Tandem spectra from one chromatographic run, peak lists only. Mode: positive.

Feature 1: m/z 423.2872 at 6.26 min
293.1354=100
179.0669=98
351.1770=91
421.2170=81
288.9202=66
263.1558=51
389.2661=51
357.1977=48
231.0705=47
294.1359=45
227.1089=45
340.1957=37
317.1765=36
336.1730=36
321.1618=36
339.1888=36
292.1808=35
245.1130=34

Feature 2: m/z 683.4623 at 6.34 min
351.1935=100
548.8336=98
316.8713=93
357.1983=90
261.0612=86
142.9391=83
317.2080=83
335.1259=83
218.2607=81
347.1803=78
414.1310=78
605.5788=78
666.0907=78
313.1830=76
349.1859=76
335.2170=74
371.2066=72
525.0043=72

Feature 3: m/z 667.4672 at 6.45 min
257.1051=100
239.0939=78
335.1903=62
371.2096=47
275.1120=41
353.1985=34
267.1270=24
354.2025=19
439.2378=18
373.2086=18
536.3354=16
211.0674=15
337.1927=15
223.0969=14
255.1210=14
210.2412=14
535.3284=13
333.2242=13

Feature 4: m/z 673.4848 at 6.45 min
359.2159=100
337.2333=49
360.2226=35
191.0675=28
245.1095=13
187.0699=12
341.2024=12
231.0987=11
338.2302=10
357.1970=10
216.1026=9
262.1664=8
339.2426=8
159.0428=8
381.1990=8
271.1368=8
345.1928=8
194.1302=7

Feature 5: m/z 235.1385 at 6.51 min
186.1089=100
135.0473=81
195.1317=56
206.1202=55
150.9690=51
160.0552=47
165.0084=46
176.0616=46
181.0324=46
223.9293=45
122.0549=44
169.1117=44
212.1185=44
136.0662=43
176.0801=43
219.2115=41
213.0127=41
119.0882=40

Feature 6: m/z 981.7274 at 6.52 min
667.4452=100
353.1981=66
257.1064=56
239.0944=55
668.4519=40
335.1880=39
439.2368=22
371.2095=20
535.3312=17
354.1997=13
359.2164=13
275.1131=12
225.0770=11
258.1092=10
336.1883=8
631.4165=8
669.4502=8
269.1089=7

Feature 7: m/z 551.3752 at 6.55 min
259.0660=100
115.0974=89
486.5045=86
371.2084=85
163.1523=83
236.1391=83
199.0382=82
263.0215=78
183.1409=75
185.0854=74
239.0911=74
263.1474=74
298.2040=74
200.0954=71
271.1503=71
308.1852=71
419.1831=71
308.1468=69

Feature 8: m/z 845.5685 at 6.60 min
177.0927=100
361.2023=76
289.1372=73
345.2416=70
841.5120=68
313.2104=66
277.1440=63
261.1450=60
377.1912=55
461.2494=55
843.5176=55
205.0874=54
357.2741=54
378.1901=46
842.5023=46
629.5214=45
457.3278=43
273.0713=40

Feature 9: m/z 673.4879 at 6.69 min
359.2150=100
229.0790=48
361.2305=27
337.2372=20
341.2050=14
360.2189=12
217.0782=11
193.0835=11
342.2068=10
362.2326=10
230.0802=7
338.2407=6
343.2233=6
357.2000=5
363.2520=5
231.1040=5
233.1128=5
207.0971=4

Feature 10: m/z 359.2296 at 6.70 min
229.0804=100
341.2042=41
353.1976=34
217.0811=32
193.0821=28
335.1858=26
342.2014=24
218.0893=19
211.0600=16
187.0662=12
230.0821=11
233.0659=11
309.8323=11
157.0149=11
190.0927=10
191.0627=10
144.0911=9
151.0372=9

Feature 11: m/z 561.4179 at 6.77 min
449.1846=100
319.2006=37
409.0519=37
317.0385=34
416.3139=34
251.0549=32
220.0823=31
228.1031=31
265.1621=31
494.8273=31
527.1786=31
167.0830=30
264.1163=30
347.2330=30
121.0618=30
245.0798=30
558.4111=29
110.0689=28

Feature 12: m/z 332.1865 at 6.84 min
207.0993=100
330.0820=29
235.1328=26
107.9698=19
165.1306=18
203.1073=17
251.1998=17
263.0755=17
183.0675=16
251.0295=16
135.0576=16
310.1475=15
118.8968=15
153.0910=15
189.1579=15
110.0291=15
299.9205=15
109.0957=14

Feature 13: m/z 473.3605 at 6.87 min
375.2146=100
426.8538=69
247.1470=66
387.2133=65
439.2638=63
266.2004=58
119.0858=57
235.1368=57
218.9470=56
367.6726=56
197.1353=55
385.1962=55
205.0848=53
242.0698=52
369.2429=52
403.2837=52
239.1121=51
253.1598=51

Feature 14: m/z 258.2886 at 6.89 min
256.2612=100
133.0975=86
217.0785=69
81.0493=58
187.0797=54
213.0981=53
224.1317=53
219.1034=52
126.1202=48
197.1191=47
236.9494=46
149.1362=45
236.1118=45
248.0682=45
163.0403=44
207.1788=44
215.2024=44
227.8901=44

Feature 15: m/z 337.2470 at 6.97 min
207.0987=100
235.1315=24
208.1062=22
319.2241=18
177.1242=15
335.2509=10
193.1208=10
320.2294=8
191.1702=7
112.9379=7
184.0656=7
227.0973=7
263.2180=7
307.1407=7
181.1045=6
239.1851=6
136.0752=6
289.1780=6

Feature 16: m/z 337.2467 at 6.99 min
207.0982=100
208.0996=27
177.1210=25
319.2217=22
234.1583=20
335.2151=15
261.2165=11
235.1313=10
179.0672=9
275.1598=8
149.0935=8
265.8982=8
109.0999=7
197.1234=7
320.8810=7
234.8650=7
275.2056=7
321.1841=7

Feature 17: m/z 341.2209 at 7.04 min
305.2502=100
139.9995=68
214.0392=51
339.3054=50
263.2024=48
183.1428=47
217.1488=46
301.2088=46
308.7026=45
201.1442=44
96.9945=43
251.8636=43
336.1961=43
119.0840=43
126.0958=43
278.2528=41
284.1170=40
313.1389=40

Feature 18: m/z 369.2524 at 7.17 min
277.1794=100
351.2196=75
259.0433=54
165.0799=48
264.0423=48
209.1258=47
347.1186=47
243.1086=46
330.9211=46
355.2237=45
270.3099=44
171.1991=43
203.1788=43
229.1960=43
259.2419=43
348.2134=43
137.0582=42
207.0527=42

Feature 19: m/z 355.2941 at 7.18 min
277.1792=100
137.0578=36
278.1886=20
323.2198=19
279.1853=15
353.2028=13
78.1073=12
183.1164=11
163.1471=11
161.1297=11
288.9199=10
320.1869=10
193.0933=9
147.0789=9
140.9122=9
203.9029=9
288.8399=9
347.0518=9

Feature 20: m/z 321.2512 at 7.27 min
319.2257=100
249.1861=82
277.1815=65
304.1410=63
123.0807=54
281.1882=54
131.0811=50
299.9002=48
208.9405=47
208.9701=47
135.0559=46
145.1012=45
234.1185=45
106.9341=42
135.1225=42
249.1443=42
269.1866=42
213.1194=42

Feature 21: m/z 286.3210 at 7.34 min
284.3304=100
220.9348=34
208.9272=26
125.8699=26
263.1277=24
170.9595=23
234.9693=22
260.9143=22
284.1133=22
144.8880=21
256.9013=21
136.0939=20
242.8945=20
243.1313=19
158.1220=19
188.1359=19
199.1109=18
208.1482=18

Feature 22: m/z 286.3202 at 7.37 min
284.3297=100
220.9298=67
284.2837=46
71.0564=32
244.8215=31
156.1260=29
187.0264=27
283.3152=25
121.1036=24
268.3027=24
188.9832=23
233.1155=23
283.2081=23
204.8788=22
213.1283=22
216.9314=22
242.1350=21
249.7324=21

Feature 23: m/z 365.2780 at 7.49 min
149.0927=100
263.1630=78
289.2476=54
222.1590=38
347.2596=38
139.0345=35
251.1598=27
348.2564=27
363.2124=26
363.2458=26
348.2916=20
226.9487=20
361.2298=16
223.1702=15
318.1494=15
362.2319=15
111.0758=15
292.1442=15

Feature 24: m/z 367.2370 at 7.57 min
365.2651=100
177.1293=53
347.2517=29
263.1649=24
289.2474=23
135.1148=22
330.7723=18
263.0597=17
295.0654=17
283.1309=17
249.1516=15
264.1488=15
196.1671=15
291.9125=15
255.0096=15
297.6777=15
362.2282=15
181.1687=14

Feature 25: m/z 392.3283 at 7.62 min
262.1797=100
221.1750=88
250.1806=70
374.3063=68
150.0924=40
236.1600=39
303.1841=30
269.0860=28
185.1260=26
259.0883=26
222.1787=25
304.8850=25
263.1849=25
319.1729=25
271.8718=24
174.1285=24
276.1962=24
268.9521=23

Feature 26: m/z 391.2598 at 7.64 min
262.1778=100
374.3000=15
250.1737=14
261.1620=11
263.1779=9
248.1528=9
164.0662=9
389.1519=7
267.1593=6
236.1534=6
375.2995=6
291.2068=5
389.2636=5
214.1729=5
290.7238=5
322.2345=5
380.8961=5
259.1116=5

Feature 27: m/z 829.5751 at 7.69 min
827.5278=100
245.1504=85
257.1538=68
445.2555=59
189.0915=55
261.1477=52
329.1994=45
353.3061=43
409.2494=43
357.1947=42
328.2070=37
796.5497=35
96.1161=34
205.0816=34
353.2715=34
345.1971=34
649.8519=34
288.9161=33

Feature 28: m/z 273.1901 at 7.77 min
230.2187=100
212.2077=50
219.0651=44
231.2225=38
229.2170=33
248.0840=32
131.0859=31
248.2439=30
96.0889=26
201.0540=25
152.9368=25
128.9480=24
267.1663=23
88.0895=23
271.3155=23
111.0444=22
119.0535=22
124.1254=21

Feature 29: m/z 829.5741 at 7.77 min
345.1994=100
177.0885=81
327.1961=77
257.1513=72
411.2440=56
827.5278=55
261.1062=51
245.1483=45
345.2442=43
189.0895=42
285.1814=35
361.2099=34
261.1465=33
313.1793=33
277.1446=32
217.1180=31
229.1178=31
465.2908=30

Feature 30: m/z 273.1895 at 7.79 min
230.2187=100
229.2118=56
212.2067=35
271.2469=22
231.2220=21
194.1908=19
103.0749=17
248.2271=16
198.9991=15
254.1593=15
199.1395=13
123.1186=12
141.1276=11
214.9227=11
249.2332=11
107.0889=11
156.9407=11
159.1326=10

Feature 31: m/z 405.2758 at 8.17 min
359.8640=100
375.8818=99
165.0261=94
299.1839=92
340.2160=91
166.0274=88
401.9700=82
397.3026=80
97.1021=76
207.0784=74
266.1064=74
235.0637=73
345.1964=73
287.2553=71
403.2737=71
185.0093=68
291.6780=68
310.3269=68

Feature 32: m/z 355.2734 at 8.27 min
288.9231=100
307.2036=64
287.1913=63
312.0263=56
295.2795=50
308.9061=47
220.9320=45
336.2430=45
353.2557=45
314.2206=43
312.8988=42
177.0241=40
231.1315=40
331.1381=39
162.0480=38
285.0802=38
314.1288=36
332.2961=36

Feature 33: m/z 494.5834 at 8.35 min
226.9578=100
288.9177=99
375.7316=93
492.4135=90
331.8958=75
356.2072=75
346.2106=71
262.9987=68
491.3893=68
211.7823=62
270.3128=62
360.1550=60
159.0595=59
375.3921=59
413.2500=59
433.1197=59
220.9309=57
263.2343=57

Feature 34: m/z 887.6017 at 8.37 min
591.2560=100
609.2676=67
559.2267=55
531.2423=50
870.5878=41
610.2680=38
885.6092=31
592.2639=30
885.5643=28
515.2391=25
535.2997=25
226.9482=24
607.2611=22
869.5582=21
522.5922=20
608.2723=19
774.1746=19
821.8333=19

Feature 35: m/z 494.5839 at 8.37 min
429.1276=100
288.9166=95
243.2826=87
292.9204=77
158.9692=67
99.0418=62
107.0888=61
221.1868=56
362.9217=56
243.0591=55
195.9388=54
123.0775=52
387.7090=52
492.5507=52
199.0633=50
145.0990=49
111.1178=48
356.8989=48

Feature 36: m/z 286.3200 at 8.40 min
243.2284=100
284.2971=49
261.2430=41
216.0093=28
104.0824=27
165.0724=27
220.0121=27
213.1549=24
253.1668=24
122.0453=23
137.1317=23
283.1851=22
284.2144=22
259.1429=22
225.2088=21
141.1649=20
216.9259=20
103.0776=19

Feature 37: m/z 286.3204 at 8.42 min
243.2292=100
225.2164=66
284.2954=56
150.0336=44
218.9383=38
191.1757=37
268.2145=37
171.0974=36
226.2283=35
245.2358=35
252.8940=34
113.1304=33
243.0743=33
262.9274=33
95.0835=31
278.2224=31
191.1014=30
268.2868=30

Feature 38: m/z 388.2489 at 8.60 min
149.0217=100
196.2515=91
371.3434=84
223.0580=82
283.1923=81
146.9780=79
367.1858=76
376.9065=76
193.0137=72
157.0531=70
252.8823=69
179.0618=67
237.1045=67
345.2270=67
372.8831=67
291.1966=66
368.2621=66
220.9464=63

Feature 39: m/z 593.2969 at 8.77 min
533.2552=100
591.3735=59
505.2228=55
461.2344=45
460.2204=38
431.1774=30
226.9450=30
133.9893=25
492.2493=25
534.2630=25
375.9020=24
313.2658=23
525.2307=23
535.2571=22
591.5077=21
282.0409=21
279.2433=21
294.3093=21

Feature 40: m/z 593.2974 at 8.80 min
533.2499=100
534.2538=45
459.2042=32
226.9526=30
460.2261=26
461.2281=26
462.2410=25
407.2598=24
431.1848=23
261.1077=22
564.1007=21
475.4652=20
282.0475=20
493.2583=20
496.6814=20
574.4345=19
311.2504=19
528.8955=19

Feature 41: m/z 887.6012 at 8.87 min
591.2589=100
609.2690=73
592.2631=54
531.2395=53
608.2610=49
869.5449=38
226.9467=31
549.2468=30
870.5671=29
610.2698=27
532.2387=24
593.2612=24
883.6078=23
550.2509=21
885.5764=18
536.2510=17
559.2344=17
357.1626=15

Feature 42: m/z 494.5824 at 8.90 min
270.3153=100
450.2665=59
491.2226=59
161.0996=58
451.3357=56
288.9283=55
151.9908=54
253.0782=52
141.1654=50
492.3272=50
242.1789=46
465.2648=44
167.0398=43
441.1020=43
460.8147=43
226.9502=39

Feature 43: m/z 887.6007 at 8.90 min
591.2597=100
531.2402=52
609.2680=45
592.2709=38
559.2290=28
560.2372=27
608.2598=24
610.2695=23
549.2474=20
548.2336=17
659.5526=17
532.2383=15
885.5688=14
870.5580=12
869.5546=11
547.4060=10
329.7170=10
543.2283=10

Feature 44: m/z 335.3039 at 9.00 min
313.2003=100
257.2446=70
295.1987=63
219.1355=58
235.1316=49
331.2143=49
282.8588=42
285.3532=41
284.8189=38
332.2213=38
207.8215=37
285.2255=37
312.2381=37
222.0126=36
237.1560=36
133.9917=34
108.8727=33
151.0989=33

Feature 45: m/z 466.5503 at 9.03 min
135.0533=100
428.2143=85
352.2830=81
136.0521=78
242.2869=78
255.1274=77
125.0629=72
169.9824=68
112.9548=59
263.1245=56
399.3486=56
347.1927=54
295.7888=51
424.1486=49
185.0825=47
159.1699=46
351.2900=46
401.1764=46

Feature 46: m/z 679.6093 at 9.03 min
351.2844=100
352.2892=33
303.2677=17
309.2620=10
353.2981=9
323.7619=8
677.4388=8
677.6076=8
395.2582=7
337.2366=7
380.3228=6
175.1226=6
325.2463=6
349.1648=6
301.2204=6
362.3264=6
124.8470=5
212.1068=5

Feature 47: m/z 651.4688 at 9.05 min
226.9494=100
312.1451=88
608.5081=80
648.4331=69
649.4274=69
309.2086=63
354.1730=60
417.3130=57
649.3888=57
151.0394=56
294.1402=56
353.0164=56
175.1484=55
338.2782=55
607.2850=55
555.4097=54
556.7709=54
633.4124=53

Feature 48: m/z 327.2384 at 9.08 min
325.2688=100
248.2530=78
325.0954=73
210.0766=69
141.1603=68
263.9192=65
109.1001=63
214.9629=63
163.1571=62
260.1431=60
317.6593=60
245.2203=58
289.1509=58
287.3025=56
134.8752=54
256.1361=54
276.2240=53
295.1967=53

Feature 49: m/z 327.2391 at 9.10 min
286.3123=100
325.2672=83
172.0049=67
260.1500=57
275.1769=57
305.7024=55
256.1843=52
235.1618=51
297.8947=51
255.1118=50
325.1570=48
249.1104=46
279.0868=46
316.2390=46
259.0884=45
321.2423=43
325.2256=43
143.0516=42

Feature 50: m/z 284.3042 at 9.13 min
149.1269=100
209.1853=81
153.1287=70
266.2607=62
191.1834=55
265.2477=52
177.1593=45
266.1357=40
169.0287=40
122.0671=39
123.1139=38
220.8687=35
172.1666=33
264.1555=33
274.1440=33
171.1270=31
218.9237=30
223.2088=30

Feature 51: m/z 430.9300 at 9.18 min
226.9500=100
158.9633=28
429.2787=18
101.0068=13
331.2659=13
363.1841=12
412.7777=12
388.8628=12
343.1812=12
170.0555=11
386.2140=11
171.1147=10
228.9542=10
429.1666=10
389.3143=10
428.2906=9
161.1326=9
296.1799=9

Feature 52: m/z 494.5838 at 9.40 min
226.9496=100
288.9223=87
242.2781=41
385.2367=39
357.9042=30
90.9863=23
308.8533=21
424.8891=21
413.0931=20
492.5461=20
219.9207=19
240.1390=19
336.8038=19
156.9507=18
326.9472=18
244.2868=18
251.0432=18
400.8585=18

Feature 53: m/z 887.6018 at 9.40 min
591.2616=100
609.2670=73
549.2470=44
531.2398=40
592.2643=39
532.2350=29
550.2568=27
608.2604=25
559.2280=21
610.2652=17
560.2390=16
495.5688=14
611.2748=14
548.2540=12
577.5159=12
226.9493=12
537.2402=12
590.2608=12

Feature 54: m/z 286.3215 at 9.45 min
220.9324=100
256.1265=51
284.3287=51
238.9768=46
284.2891=41
94.0761=40
243.8806=40
170.1951=39
257.9870=39
211.1135=37
219.0266=34
251.1339=34
186.9392=33
244.9772=33
264.3105=33
235.0515=32

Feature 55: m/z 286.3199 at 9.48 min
284.2946=100
216.9218=49
216.8896=33
219.8072=30
256.7791=30
199.0708=30
241.1873=30
284.3318=28
149.9990=28
275.0302=28
206.0192=27
233.9047=27
204.1949=26
191.7727=25
261.8851=25
267.1045=25
173.1493=24
175.8153=23

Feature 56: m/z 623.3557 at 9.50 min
339.2904=100
620.4067=91
158.9650=76
619.4184=72
291.1301=64
263.1238=59
446.4373=55
576.0308=55
605.5660=55
226.9600=54
620.2683=54
310.2559=51
189.0811=49
248.2429=46
578.8048=46
421.2867=45
470.2343=45
112.8974=44

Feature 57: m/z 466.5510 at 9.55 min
222.9774=100
413.2951=95
409.7342=88
410.2538=85
339.3275=83
448.3593=80
464.5608=80
307.2461=78
340.1713=78
381.3046=78
242.2804=76
238.9035=73
281.1690=73
426.4767=73
159.9773=71
399.1862=71
117.0898=69
423.2766=69

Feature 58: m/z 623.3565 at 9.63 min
620.9095=100
620.4113=92
341.3106=49
621.4081=43
135.0449=32
226.9504=32
216.9198=28
539.5206=26
339.2824=24
605.5352=21
225.0978=20
228.0219=19
480.3762=19
579.0836=18
135.0993=18
420.8828=18
467.2272=18
329.1739=18

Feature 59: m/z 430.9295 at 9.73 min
226.9508=100
158.9640=15
227.9612=11
294.9304=11
395.3268=10
135.9829=7
412.7841=7
252.8745=7
298.1565=7
410.3269=6
228.9592=6
391.2453=6
429.3133=6
383.0562=6
413.2917=6
145.1042=6
388.7963=6
310.1983=5

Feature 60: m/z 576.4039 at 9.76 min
574.3983=100
573.8522=84
456.8364=70
462.8161=70
313.1070=64
389.1998=64
158.9617=63
565.9011=62
306.8889=55
441.8250=52
455.3571=51
442.8837=48
543.9137=48
526.7960=47
566.5754=45
565.4247=44
184.8851=43
342.3442=43

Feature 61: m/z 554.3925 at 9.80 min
552.4507=100
336.2285=75
163.0759=70
552.0485=69
220.9383=65
417.7372=65
177.1090=62
330.8848=62
292.2325=61
352.9053=61
382.2024=58
519.7520=57
242.9132=56
149.0966=55
175.1410=54
552.6065=54
254.7775=53
298.0834=53

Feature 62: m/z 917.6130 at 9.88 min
551.2692=100
226.9486=63
639.2798=63
552.2734=58
579.2571=52
362.9226=50
580.2587=46
553.2734=42
565.2394=42
430.9086=39
885.5525=38
621.2604=36
781.5753=35
607.2607=34
503.2384=32
522.2637=31
900.5623=29
640.2798=28

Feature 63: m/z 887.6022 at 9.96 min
591.2590=100
609.2690=97
592.2636=86
549.2502=45
531.2402=34
559.2321=33
608.2564=30
610.2745=28
593.2642=23
560.2380=18
536.2421=15
590.2463=15
503.2508=14
550.2420=12
612.2696=10
611.2765=10
558.2018=9
869.5630=9

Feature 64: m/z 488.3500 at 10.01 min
216.9178=100
226.9493=92
451.3286=53
351.1932=50
485.8478=50
276.8287=47
297.3127=47
327.7589=47
254.1321=46
351.6970=46
352.7878=43
459.2834=43
155.1073=42
349.8852=42
177.2247=42
283.8001=41
177.1063=40
298.9073=40

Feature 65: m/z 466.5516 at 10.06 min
242.2865=100
329.2395=62
463.0680=59
310.2356=56
206.8579=46
447.3094=46
295.1761=45
342.7009=45
359.3279=44
388.1083=44
425.4282=44
463.3250=44
214.2436=43
364.2116=43
419.1742=43
271.3170=42
330.2549=42
430.3442=42

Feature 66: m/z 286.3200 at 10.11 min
284.2910=100
226.9454=46
233.9027=42
284.3320=42
246.7565=35
216.9216=27
274.7476=27
223.8667=26
158.9658=25
217.1251=25
261.8884=25
182.9549=23
218.9238=23
235.8703=23
269.3080=23
244.8747=22
245.0211=22
156.0963=22

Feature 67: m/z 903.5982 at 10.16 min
226.9516=100
770.8481=69
430.9121=60
885.5540=53
566.8924=53
825.5356=41
538.2430=41
565.2541=41
498.9100=39
628.8482=38
661.3137=37
613.2533=34
837.7233=29
270.9805=29
634.8740=28
501.1682=27
575.2632=27
796.7465=27

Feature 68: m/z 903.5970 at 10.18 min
226.9510=100
702.8717=53
565.2518=42
538.2509=39
885.5587=33
362.9248=33
625.2621=32
520.2488=30
566.8788=27
626.2656=27
825.5143=27
855.5075=27
634.8896=24
537.2415=23
457.0706=23
607.2649=23
772.8577=23
430.9114=22

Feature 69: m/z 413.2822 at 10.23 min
411.3049=100
411.4777=94
410.4708=85
371.1563=48
321.2065=31
410.3478=31
130.9629=30
370.2042=30
109.1127=29
352.1730=28
380.2401=27
301.1433=27
410.7776=27
189.0135=26
247.1788=26
274.1673=26
343.1364=26
403.2285=26

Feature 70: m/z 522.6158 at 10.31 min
320.8562=100
520.5798=99
185.8926=36
382.2987=34
315.1344=30
420.8337=29
456.8409=29
238.2539=28
260.2357=28
270.3207=28
422.2354=28
184.8882=27
418.7253=27
520.0275=27
322.8950=26
520.3226=26
252.8809=25
320.2573=25

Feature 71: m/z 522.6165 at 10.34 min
520.5840=100
320.8559=68
187.0941=54
184.8824=53
252.8841=53
498.0378=49
270.2750=47
506.6880=44
488.8325=42
119.0857=41
121.1012=41
456.8520=41
202.8947=40
269.8465=38
318.8697=38
233.1143=37
311.2071=36
384.8170=36

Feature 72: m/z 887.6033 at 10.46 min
591.2598=100
609.2676=66
549.2474=41
592.2615=37
559.2330=32
608.2635=32
531.2386=28
593.2593=18
610.2712=17
550.2452=16
532.2419=16
548.2443=15
515.2504=11
226.9515=10
577.2531=10
869.5582=10
475.2267=10
561.2426=9

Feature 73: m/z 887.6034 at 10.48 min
591.2612=100
609.2689=63
531.2373=41
592.2617=39
549.2450=27
559.2377=20
608.2639=18
610.2683=15
548.2341=15
560.2361=13
611.2745=12
593.2626=11
869.5630=8
550.2474=7
430.9077=7
532.2407=7
870.5556=6
541.2119=6

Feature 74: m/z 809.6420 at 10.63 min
807.7877=100
526.4650=22
227.0058=20
342.3932=19
525.4650=17
431.0075=14
541.0166=14
608.9355=14
363.0155=14
624.9476=14
285.3441=13
200.9915=13
647.7343=13
337.1351=12
151.1864=12
807.8802=11
673.9386=11
776.1622=11

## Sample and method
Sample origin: Cyanobacteria
Mass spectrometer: maXis
Preparation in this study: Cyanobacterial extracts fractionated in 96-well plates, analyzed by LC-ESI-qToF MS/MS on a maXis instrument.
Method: LC-ESI-qToF MS/MS, maXis
Dataset: Cyanobacteria
